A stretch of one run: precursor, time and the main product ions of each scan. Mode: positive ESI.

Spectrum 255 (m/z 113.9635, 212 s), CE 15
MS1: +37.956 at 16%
#m/z,RA
114.1303,100

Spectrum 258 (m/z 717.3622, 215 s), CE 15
#m/z,RA
120.0660,47
127.0850,55
159.0897,75
169.0768,51
200.1425,66
233.1664,52
239.9446,47
274.1197,100
303.0905,51
452.2511,60
522.7050,52
525.6008,70
600.2778,55
607.2741,55
630.5930,67
659.2891,56
693.3764,49
717.3633,82

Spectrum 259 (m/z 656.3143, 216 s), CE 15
#m/z,RA
84.0820,81
86.0955,100
110.0703,79
120.0794,44
217.0799,57
308.0706,35
339.1380,38
340.1851,35
360.1526,38
413.6953,40
454.1780,47
527.0567,48
543.5966,46
570.3182,35
583.0942,47
636.2385,35
640.7422,37
656.3155,38

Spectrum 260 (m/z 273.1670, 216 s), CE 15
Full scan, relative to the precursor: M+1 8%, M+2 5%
#m/z,RA
84.9771,9
98.9740,12
114.9474,9
128.0491,9
130.0686,12
139.8667,10
168.0822,16
170.0715,10
176.9604,8
180.0791,10
187.0702,12
193.9179,9
194.0968,8
197.8932,8
210.0925,9
217.0876,9
235.0275,7
273.1666,100

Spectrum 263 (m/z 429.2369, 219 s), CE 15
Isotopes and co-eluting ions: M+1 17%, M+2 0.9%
#m/z,RA
70.0652,100
97.0746,32
110.9748,66
157.1064,35
194.1276,43
194.1329,37
209.1376,34
213.1221,33
239.0045,34
254.1622,35
255.1684,35
263.8331,47
343.7100,43
366.2067,34
386.6799,38
389.7155,34
399.4328,34
401.2300,61

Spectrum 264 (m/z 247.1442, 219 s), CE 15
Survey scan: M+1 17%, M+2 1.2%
#m/z,RA
80.0599,9
107.0481,7
111.0804,10
117.0671,7
121.0886,9
132.9046,100
134.0989,7
134.1231,11
142.0803,7
145.9105,11
149.9055,81
149.9282,8
150.9152,12
166.0076,9
189.0572,10
189.1438,7
190.9325,30
204.1266,10

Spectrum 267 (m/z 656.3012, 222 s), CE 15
#m/z,RA
70.0657,81
86.0962,96
102.9711,44
111.1456,38
183.1510,100
212.1160,44
214.0172,49
227.9912,49
246.8871,39
329.1465,51
376.3617,43
449.4684,43
519.2307,40
526.2408,46
599.7409,43
599.7706,57
617.6545,46
627.2714,41

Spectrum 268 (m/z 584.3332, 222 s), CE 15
#m/z,RA
119.0857,62
153.0701,55
155.0101,46
176.1104,47
201.1227,56
209.0608,49
212.0695,100
229.0907,73
240.1142,48
301.1531,46
312.1516,48
342.1754,98
386.2076,54
459.0625,47
492.5165,47
501.9961,48
505.2578,49
529.8839,68

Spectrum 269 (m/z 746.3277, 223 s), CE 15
#m/z,RA
86.0958,60
125.0960,55
201.1259,49
283.0169,83
292.0937,47
366.1129,60
396.8633,92
412.4778,46
441.1577,77
493.8143,45
508.2585,100
510.7395,62
575.1837,52
593.4990,84
617.3617,71
627.2853,55
649.2244,64
737.6622,61

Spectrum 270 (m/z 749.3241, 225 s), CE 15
#m/z,RA
121.0864,57
140.0665,62
259.1074,59
263.1454,71
356.1774,63
410.1148,93
424.0999,66
425.2096,72
441.1925,63
486.6993,59
523.2166,74
604.4487,60
616.3082,72
644.6815,88
645.7714,87
674.2746,84
681.2390,81
743.2990,100

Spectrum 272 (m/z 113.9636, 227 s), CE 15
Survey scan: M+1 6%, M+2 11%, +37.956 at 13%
#m/z,RA
50.9036,94
65.9302,67
65.9814,65
70.9577,41
71.0608,100
74.9503,52
78.0217,38
78.0569,42
85.0628,73
87.0623,42
94.9739,50
97.8970,40
99.8681,42
101.9544,58
102.0862,62
103.0957,62
106.1324,50
112.1100,40

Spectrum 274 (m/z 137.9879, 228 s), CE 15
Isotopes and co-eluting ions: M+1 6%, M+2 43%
#m/z,RA
55.9322,64
80.9723,100

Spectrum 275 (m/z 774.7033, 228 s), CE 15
#m/z,RA
86.9976,73
135.0469,56
136.0763,74
185.1278,55
259.1474,56
304.0941,60
304.1795,63
369.1725,52
400.1395,58
416.1260,53
424.1943,53
445.2118,56
517.3872,81
525.6945,52
559.2487,79
584.1533,54
657.0577,100
663.3548,60

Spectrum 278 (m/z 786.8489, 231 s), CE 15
#m/z,RA
120.0826,100
181.0592,57
184.0733,51
209.0587,58
304.0939,39
392.1181,45
415.1595,45
464.3864,72
513.2722,41
514.3287,40
527.1919,41
578.3132,39
607.0026,38
640.2934,47
681.2446,65
707.2376,37
721.3085,50
758.3346,41

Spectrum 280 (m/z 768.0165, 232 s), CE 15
#m/z,RA
69.9542,100
86.0969,12
184.0971,16
231.0627,11
286.9873,12
342.2005,13
366.0533,13
378.9186,12
413.6788,19
455.2182,15
513.0638,13
555.0006,12
556.6351,12
568.3639,11
612.1677,14
758.8719,16
759.0150,12
765.3867,12

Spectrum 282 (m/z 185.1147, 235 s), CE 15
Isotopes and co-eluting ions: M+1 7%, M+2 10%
#m/z,RA
70.0665,54
77.0921,50
78.9648,64
84.0046,49
89.8679,48
93.8629,65
103.8512,46
109.8857,85
115.0585,57
130.0776,58
134.8337,48
136.0524,70
146.8981,55
166.1496,100
167.8784,57
173.1122,45
177.9298,59
180.9406,67

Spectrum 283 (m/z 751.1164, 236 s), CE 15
#m/z,RA
84.0431,27
110.0731,54
132.0799,30
212.1007,32
220.1917,41
223.1324,35
238.1201,29
309.1597,28
312.0318,34
334.7621,37
375.3414,30
377.2184,27
483.9082,29
495.3433,32
575.4760,35
628.2261,36
672.8112,100
716.2993,31

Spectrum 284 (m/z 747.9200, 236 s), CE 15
#m/z,RA
120.0819,94
172.0718,59
189.1243,68
328.0903,59
402.2330,64
464.2261,63
489.3361,57
537.2615,62
541.3267,100
550.2634,60
595.4500,75
643.7777,67
671.9659,56
697.5586,99
716.0167,93
723.3105,96
726.7932,57
739.8513,63

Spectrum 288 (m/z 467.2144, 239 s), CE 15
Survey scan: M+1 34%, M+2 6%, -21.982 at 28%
#m/z,RA
91.0547,1
110.0735,2
126.0145,2
156.1117,2
173.0486,1
177.1000,2
223.1302,2
247.8735,2
275.2105,1
302.1519,2
324.1915,1
420.8260,2
428.2990,3
447.2038,3
452.4102,2
455.0616,2
465.4734,1
467.2159,100

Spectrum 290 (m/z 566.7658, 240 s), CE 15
#m/z,RA
84.0809,49
110.1016,53
120.0800,53
136.0767,56
142.0566,49
155.1429,51
253.8364,59
278.0913,78
286.1145,47
294.1422,59
303.0177,76
328.1400,94
363.1666,58
389.1505,58
398.6846,55
425.2525,49
440.1773,51
488.8311,100

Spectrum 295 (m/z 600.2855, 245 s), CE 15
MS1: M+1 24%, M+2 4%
#m/z,RA
91.0540,59
120.0783,76
121.0832,78
130.0692,48
153.1053,89
159.0946,51
183.1117,59
200.1429,48
202.1253,58
217.1007,53
226.0832,46
229.1518,66
314.8330,82
341.3017,87
375.2055,85
397.0758,53
511.7526,56
528.2927,100

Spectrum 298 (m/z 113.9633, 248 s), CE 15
#m/z,RA
61.9273,44
78.5787,60
84.7313,51
84.7556,100
99.0992,51

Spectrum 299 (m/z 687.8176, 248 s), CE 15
#m/z,RA
70.0662,100
86.0956,56
139.0490,54
224.0925,47
242.1873,51
289.0034,71
354.0943,45
390.7121,45
444.2145,53
450.2434,44
480.1864,45
502.2076,44
566.2975,51
581.7261,62
613.4131,54
613.7271,75
620.0641,63
686.1995,59

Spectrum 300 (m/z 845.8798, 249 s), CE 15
#m/z,RA
86.0952,66
102.0570,37
169.0610,39
212.0697,44
215.1385,67
235.1018,77
235.1073,71
263.1018,50
289.0417,38
346.1635,32
390.2027,71
483.0609,42
604.3322,100
637.2945,34
687.3313,61
767.3472,36
828.3542,33
837.3747,67

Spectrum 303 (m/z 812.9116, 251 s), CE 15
#m/z,RA
110.0699,47
171.1135,35
267.1465,35
267.1516,52
297.9488,42
340.1892,40
388.3276,38
390.7857,34
411.1077,43
445.2185,38
593.5475,47
628.0646,66
640.5375,35
671.0164,36
760.1646,54
794.8856,52
804.4084,36
812.9109,100

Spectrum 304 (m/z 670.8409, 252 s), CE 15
#m/z,RA
125.0699,58
157.1009,58
210.1073,61
211.1109,60
215.1882,56
225.1169,57
236.0942,60
272.0780,74
316.1336,74
323.8411,62
325.0397,55
329.1899,79
359.0347,83
411.3560,53
446.1169,100
457.2651,71
502.8133,91
579.2311,60

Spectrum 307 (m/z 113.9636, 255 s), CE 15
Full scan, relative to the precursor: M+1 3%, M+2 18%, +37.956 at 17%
#m/z,RA
50.0233,72
52.0311,62
54.9106,48
57.0813,36
59.0108,52
62.9565,43
70.9816,47
73.8794,46
75.9148,90
76.0241,39
90.1258,48
95.8753,49
97.8720,48
102.9604,80
103.8468,100
104.0499,52
105.0341,38
105.9939,49

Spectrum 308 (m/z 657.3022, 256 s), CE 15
#m/z,RA
86.0957,96
110.0721,100
129.1040,74
159.0902,94
162.1039,64
184.0750,53
196.0339,78
317.1181,84
324.1608,58
340.1393,75
345.9980,62
363.1940,81
369.0062,52
413.0450,58
477.5479,92
543.2827,58
563.0157,94
637.2838,55

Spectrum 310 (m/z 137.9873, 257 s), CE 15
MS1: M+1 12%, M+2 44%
#m/z,RA
55.9346,100

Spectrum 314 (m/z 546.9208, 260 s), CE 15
#m/z,RA
55.8905,57
71.0699,80
84.0428,59
86.0961,100
96.0429,61
102.1105,85
185.1644,68
191.0911,64
215.1423,55
226.1154,58
257.0828,58
345.0929,73
417.0584,76
426.1909,55
453.0776,59
456.1052,58
486.2016,64
495.7185,53

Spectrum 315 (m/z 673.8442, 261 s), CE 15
#m/z,RA
120.0806,60
129.1028,39
155.0818,82
181.0627,62
201.1229,38
278.6989,43
280.1342,46
288.1061,100
325.1883,40
396.4348,54
405.4056,37
410.0803,45
527.3974,40
533.3470,35
594.7392,40
625.2526,40
625.6080,49
666.8541,40

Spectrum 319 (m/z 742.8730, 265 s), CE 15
#m/z,RA
58.0125,87
83.0600,13
86.0961,19
120.0807,42
175.0883,12
244.1305,14
263.0286,13
298.0282,12
341.3038,13
452.7220,18
544.2871,13
579.5081,14
611.3247,13
654.7542,22
686.2281,18
706.1348,18
722.2860,14
742.8674,100

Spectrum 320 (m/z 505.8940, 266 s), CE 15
#m/z,RA
72.0792,60
86.0962,55
120.0821,76
145.1026,92
213.9596,55
295.0861,63
320.1985,59
338.1607,53
348.6564,86
360.1710,50
369.3824,55
388.1490,56
394.8230,71
395.9755,51
447.0770,65
470.3445,100
476.4872,63
491.2577,72

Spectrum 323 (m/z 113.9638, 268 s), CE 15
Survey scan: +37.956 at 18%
#m/z,RA
114.0903,100

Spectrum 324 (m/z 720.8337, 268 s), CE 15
#m/z,RA
120.0802,100
136.0773,87
160.0810,41
184.0736,40
187.0737,46
240.0971,41
251.0079,49
283.0144,38
293.1136,51
304.1438,42
374.1892,71
385.1400,55
443.2460,42
510.2251,75
569.7974,48
625.2480,40
644.2863,60
679.5392,40

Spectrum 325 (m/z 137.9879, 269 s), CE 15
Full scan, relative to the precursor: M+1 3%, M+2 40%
#m/z,RA
80.0075,28
96.9616,37
98.9600,100
98.9875,43
109.0489,50

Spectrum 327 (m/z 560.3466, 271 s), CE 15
#m/z,RA
56.0164,19
86.0962,62
124.8656,15
145.0956,15
170.0367,14
172.1179,31
182.0814,15
187.0743,14
199.1786,18
214.1709,14
217.1366,100
243.1139,21
336.8678,13
358.1603,14
358.2162,22
376.4458,13
431.9013,15
543.3798,13

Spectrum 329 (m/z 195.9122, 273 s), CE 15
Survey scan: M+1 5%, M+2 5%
#m/z,RA
77.0369,64
95.9379,31
108.0536,38
113.9631,24
115.9675,100
117.9673,26
118.9165,69
119.1323,34
123.0887,40
134.8922,62
139.9542,29
143.0876,44
176.9328,24

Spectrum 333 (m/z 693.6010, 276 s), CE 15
#m/z,RA
86.0969,86
110.0736,59
128.1108,74
136.0788,55
156.0786,75
185.0573,59
227.0649,81
227.8487,65
253.1158,67
265.1158,77
311.0826,94
357.1740,58
362.1111,65
434.8638,59
472.0961,55
527.5103,100
610.4149,60
684.2371,62

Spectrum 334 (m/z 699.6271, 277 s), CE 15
#m/z,RA
195.0423,53
226.1150,46
247.1101,100
392.2177,45
395.1810,47
396.7037,35
417.6969,39
422.2833,46
433.0260,36
439.3411,74
486.2892,36
489.2344,44
500.7306,37
526.6233,50
556.7472,50
616.8679,40
624.2366,37
685.4417,58

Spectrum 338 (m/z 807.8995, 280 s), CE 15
#m/z,RA
102.0532,41
120.0809,78
136.0745,51
159.0932,46
467.2451,50
515.9365,53
523.7686,43
580.3231,62
595.3007,45
604.7953,49
630.6366,55
660.2942,56
670.3231,46
698.3179,50
708.3771,63
711.2775,43
721.3765,43
742.8594,100

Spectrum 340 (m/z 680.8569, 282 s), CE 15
#m/z,RA
154.0844,58
173.0551,51
173.1284,65
221.1122,59
325.0949,68
341.3060,80
381.0315,83
410.0076,51
439.2380,66
478.4110,46
495.3704,48
498.3444,62
500.0631,49
528.2266,72
530.2850,52
533.0263,46
618.2760,52
660.2458,100

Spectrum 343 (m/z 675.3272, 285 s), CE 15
#m/z,RA
72.0809,60
86.0950,64
110.0700,71
115.0513,70
159.0914,51
201.1202,100
230.1147,51
239.1310,55
257.1473,49
424.1818,51
428.9202,89
492.5436,59
514.2128,53
595.2230,50
624.7933,54
662.7715,55
665.6614,60
669.6566,71

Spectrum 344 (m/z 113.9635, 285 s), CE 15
#m/z,RA
54.8416,100

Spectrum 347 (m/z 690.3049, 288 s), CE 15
#m/z,RA
146.0991,63
201.1216,58
235.9233,59
239.1540,68
287.8361,100
309.0215,62
342.3085,60
343.8347,83
368.1367,84
521.2162,58
547.0098,61
549.0037,64
560.4304,60
643.9938,66
675.2841,71
678.1958,73
678.9664,61
684.6431,62

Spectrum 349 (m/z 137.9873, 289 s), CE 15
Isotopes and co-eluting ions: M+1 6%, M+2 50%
#m/z,RA
68.5575,49
96.9600,100
98.9614,62

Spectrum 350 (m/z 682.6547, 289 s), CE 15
#m/z,RA
86.0951,70
87.0995,60
120.0809,68
164.9675,55
176.0705,73
184.0721,55
217.0766,62
330.1068,70
380.0515,57
423.3112,80
434.1228,53
445.1759,57
465.1684,62
509.1504,63
568.5339,100
627.4886,53
638.6674,73
673.3503,63

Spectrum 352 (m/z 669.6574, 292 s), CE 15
#m/z,RA
114.8924,53
139.0865,69
173.1262,86
177.0571,62
198.8741,49
201.1215,55
272.1699,58
300.8760,49
325.0472,66
395.1057,51
489.3600,50
491.3581,100
499.7712,56
589.2585,72
598.6008,57
618.9354,51
631.5276,51
634.0648,50

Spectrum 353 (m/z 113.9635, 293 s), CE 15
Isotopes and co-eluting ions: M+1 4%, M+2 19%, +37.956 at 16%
#m/z,RA
103.6581,16
107.1293,13
108.2878,100

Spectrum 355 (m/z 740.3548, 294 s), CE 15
#m/z,RA
70.0643,86
112.1101,69
143.1177,53
159.0929,100
254.2704,61
256.9497,57
260.1224,65
393.2802,78
411.7043,57
412.2163,72
531.7606,60
574.3811,76
620.2986,69
648.8447,63
691.3005,56
696.6588,56
706.8416,74
710.8062,58

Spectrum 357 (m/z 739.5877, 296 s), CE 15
#m/z,RA
66.9038,84
72.0669,70
107.9651,69
125.0334,54
165.8287,55
173.1268,76
267.8885,66
286.0403,100
397.0469,59
442.1213,77
453.3484,63
459.4041,58
550.6636,57
652.2841,90
717.6737,61
726.6542,77
731.3322,66
735.3427,70

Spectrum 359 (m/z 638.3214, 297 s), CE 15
#m/z,RA
130.0676,36
136.0777,100
188.0728,53
227.0723,44
230.1180,29
233.1670,50
264.0157,33
273.1364,58
341.3040,53
396.8034,37
425.2031,52
442.2506,28
452.3443,42
470.0867,50
483.1258,40
506.1864,31
609.2101,40
626.6747,32

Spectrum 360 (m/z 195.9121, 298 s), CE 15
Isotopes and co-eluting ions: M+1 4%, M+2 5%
#m/z,RA
107.0518,60
111.9843,31
112.0614,29
115.9631,29
120.9543,100
155.1171,21

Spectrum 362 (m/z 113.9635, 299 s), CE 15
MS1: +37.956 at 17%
#m/z,RA
51.0525,57
61.0635,58
62.9745,81
80.9942,48
85.9550,83
91.0536,74
93.0685,77
94.9931,69
95.0632,90
96.0188,100
97.9662,65

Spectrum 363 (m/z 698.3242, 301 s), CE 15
#m/z,RA
136.0747,61
181.0644,51
183.1452,52
262.1150,90
272.1699,52
388.6852,90
407.1626,51
427.3002,52
439.3365,100
486.1931,73
492.7224,58
521.3171,58
599.7503,68
615.7853,58
634.7670,60
642.7985,84
670.1212,57
698.3243,65

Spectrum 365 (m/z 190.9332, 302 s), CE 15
#m/z,RA
86.9515,36
93.9723,48
107.0492,100
117.0516,65
134.8943,42

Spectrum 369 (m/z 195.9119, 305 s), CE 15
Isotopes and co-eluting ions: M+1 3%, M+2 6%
#m/z,RA
67.9331,51
74.9340,37
75.0241,100
97.9687,100
108.0528,90
113.9888,61
118.9210,56
138.9494,39
139.0539,54
141.0714,66
162.8506,46
171.1889,41

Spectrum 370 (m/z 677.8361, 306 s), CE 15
#m/z,RA
115.0373,65
125.0021,71
130.0653,75
136.0763,97
141.0739,94
173.1253,65
227.1012,67
298.1411,71
300.1360,75
341.3079,77
472.1710,55
492.2888,59
495.3287,59
588.1951,72
596.9527,62
608.1521,100
608.8361,59
658.5903,57

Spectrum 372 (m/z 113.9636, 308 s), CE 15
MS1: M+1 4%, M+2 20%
#m/z,RA
50.9521,38
57.0821,95
60.0897,41
61.0433,87
67.9471,60
68.0307,38
72.0185,69
73.0758,56
95.0804,41
98.0093,59
102.8672,87
112.0059,100

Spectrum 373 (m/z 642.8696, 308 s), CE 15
#m/z,RA
111.0757,48
185.0983,41
195.0724,100
228.1339,37
228.9393,36
245.1861,47
269.8033,53
379.4458,39
390.2053,37
413.0454,84
490.0849,36
490.1075,41
506.2071,52
514.5087,45
533.6201,42
617.0306,42
620.2552,46
642.8665,50

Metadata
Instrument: Waters SYNAPT G2-S
